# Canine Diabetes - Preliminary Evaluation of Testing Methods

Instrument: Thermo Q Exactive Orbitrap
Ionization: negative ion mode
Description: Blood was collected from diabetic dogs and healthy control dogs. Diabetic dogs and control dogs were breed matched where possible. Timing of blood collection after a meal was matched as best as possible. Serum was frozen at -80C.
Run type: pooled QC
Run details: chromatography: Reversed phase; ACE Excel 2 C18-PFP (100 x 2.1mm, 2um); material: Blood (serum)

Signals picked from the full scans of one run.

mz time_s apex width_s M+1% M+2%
118.016 3 1.3e7 1 - -
136.026 3 3.5e6 1 - -
117.021 3 2.9e6 1 - -
116.026 3 2.0e6 1 - -
108.032 3 2.0e6 1 - -
112.015 3 1.7e6 1 - -
131.036 3 1.5e6 1 - -
111.031 3 1.3e6 1 - -
142.016 3 1.3e6 1 - -
150.042 3 8.2e5 1 - -
93.020 3 2.1e6 1 - -
160.038 3 1.4e6 1 - -
107.036 3 1.4e6 1 - -
135.043 3 1.3e6 1 - -
120.032 3 9.8e5 1 - -
112.986 3 1.4e7 1 - -
106.041 3 3.3e6 1 7 -
116.929 4 1.4e7 1 - -
144.923 4 3.1e6 1 - -
100.933 4 2.7e6 1 - -
173.926 4 1.6e6 1 - -
180.973 4 1.5e6 1 4 -
129.936 4 1.4e6 1 - -
248.960 4 1.2e6 1 - -
184.916 4 9.6e5 1 - -
190.928 4 2.8e6 2 4 21
146.939 4 1.8e6 2 - -
187.929 4 1.1e6 1 18 17
83.025 4 1.6e6 2 - -
88.004 5 1.5e6 3 - -
85.004 9 1.3e6 35 - -
100.004 9 1.2e6 30 - -
200.965 30 2.5e6 30 5 -
110.970 31 1.3e6 30 - -
88.988 32 4.5e7 33 2 1
116.983 32 4.4e6 31 - -
220.939 32 1.2e6 30 - -
160.842 34 1.2e6 2 3 101
156.963 36 3.0e6 3 12 15
306.926 36 2.6e6 4 7 2
286.921 36 1.1e6 3 18 -
158.979 36 8.8e6 4 13 14
91.003 36 5.6e6 37 - -
290.948 36 2.1e6 3 18 14
218.946 36 1.9e6 3 6 1
304.914 36 1.6e6 3 6 -
262.936 36 1.4e6 4 5 -
200.953 36 1.2e6 3 13 -
172.940 36 9.4e5 3 3 -
418.893 36 8.5e5 2 23 17
174.956 37 1.0e7 4 3 1
288.936 37 3.4e6 2 16 -
146.961 37 1.3e6 4 3 -
130.984 37 1.0e6 3 14 15
272.959 37 2.2e6 3 31 28
200.965 37 5.3e6 2 4 -
226.966 37 3.8e6 2 14 17
242.943 37 2.4e6 2 5 1
110.970 37 2.1e6 2 - -
156.975 38 3.1e6 2 4 -
294.953 38 2.4e6 2 18 14
378.918 38 1.5e6 2 8 -
310.931 38 1.4e6 2 5 -
312.943 38 1.1e6 2 7 -
362.941 38 2.8e6 2 18 15
246.945 38 1.9e6 2 - -
446.905 38 9.5e5 2 9 -
314.932 38 1.7e6 2 - -
724.873 39 1.2e6 2 12 5
248.960 39 2.5e7 2 5 2
316.948 39 1.8e7 2 6 2
180.973 39 1.4e7 2 3 1
384.935 39 1.0e7 2 7 3
452.923 39 7.6e6 2 9 3
520.910 39 4.8e6 2 9 4
588.898 39 3.5e6 2 11 4
332.922 39 2.8e6 2 6 14
468.897 39 2.7e6 2 9 10
400.909 39 2.5e6 2 7 13
264.934 39 2.3e6 2 5 7
536.884 39 2.3e6 2 10 11
604.872 39 1.9e6 2 10 10
656.885 39 1.9e6 2 14 5
672.859 39 1.3e6 1 15 11
740.846 39 1.1e6 1 19 9
112.986 39 7.2e7 2 2 1
128.960 39 1.7e6 2 2 8
510.882 40 1.4e6 1 - -
578.869 40 9.9e5 1 - -
238.932 40 8.9e6 1 4 31
306.919 40 7.5e6 1 5 31
374.907 40 3.7e6 1 - -
442.894 40 2.3e6 1 - -
322.893 40 1.1e6 1 - -
376.904 40 1.1e6 1 - -
500.853 40 9.7e5 1 - -
390.880 40 9.0e5 1 - -
458.868 40 8.5e5 1 - -
296.890 40 5.8e6 1 4 61
170.944 40 4.3e6 2 2 33
